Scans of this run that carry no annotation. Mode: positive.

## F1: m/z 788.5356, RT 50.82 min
184.058	999
603.622	718
770.566	428
647.648	155
690.643	97
728.737	45
766.435	43

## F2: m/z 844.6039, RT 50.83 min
264.265	999
282.275	132
252.265	131
520.501	104
504.507	72
502.491	52

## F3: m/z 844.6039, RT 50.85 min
520.505	999
502.506	902
264.204	685
504.534	157
682.578	95
490.514	57

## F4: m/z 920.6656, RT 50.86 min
264.265	999
520.501	410
282.275	143
502.491	114
252.265	74
490.491	53

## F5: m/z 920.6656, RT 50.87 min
844.643	999
862.596	519
520.520	483
538.489	189

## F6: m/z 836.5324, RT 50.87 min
184.070	999
651.524	333
341.298	126
340.997	63
341.998	57
109.100	47
680.242	43

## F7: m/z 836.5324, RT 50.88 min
818.867	999
651.555	547
400.246	415
749.452	334
607.676	272
675.696	243
184.050	224
570.298	205
738.774	187
724.708	177
653.791	152
677.459	135
538.807	128
777.602	96
618.729	81
791.089	80
795.640	75
705.735	69
423.039	69

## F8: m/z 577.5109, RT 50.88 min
95.084	999
109.100	553
121.099	455
135.115	431
97.100	370
123.115	287
93.069	196
107.084	159
111.115	158
149.130	155
137.130	115
577.513	92
265.249	71
247.239	52
151.146	47
163.146	43

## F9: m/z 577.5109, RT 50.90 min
265.186	999
239.146	578
237.226	361
321.246	264
503.569	218
247.246	217
267.297	194
123.038	109
266.263	107
163.035	95
149.139	88
165.208	80
121.092	78
521.643	76
151.142	75
219.131	59
313.388	57
179.233	55
135.130	43

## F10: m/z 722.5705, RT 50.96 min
184.020	999
693.237	886
705.421	450
664.499	263
185.043	168
694.063	120
704.528	110
520.443	95
463.357	60
663.616	46
535.654	46
364.169	44
579.413	41

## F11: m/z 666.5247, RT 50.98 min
184.070	999
542.482	760
185.074	281
146.980	266
186.075	126
502.490	54

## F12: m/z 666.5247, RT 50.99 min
542.539	999
184.027	694
185.041	240
186.011	98
543.528	65

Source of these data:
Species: Homo sapiens
Acquired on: LTQ Orbitrap Velos
Time: 48 h
Material: cultured lung cells, lipid extract
Treatment: pandemic H1N1 influenza virus (Cal04)
Method: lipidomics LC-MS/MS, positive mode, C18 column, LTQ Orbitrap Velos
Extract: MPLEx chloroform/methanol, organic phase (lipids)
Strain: Calu-3
Title: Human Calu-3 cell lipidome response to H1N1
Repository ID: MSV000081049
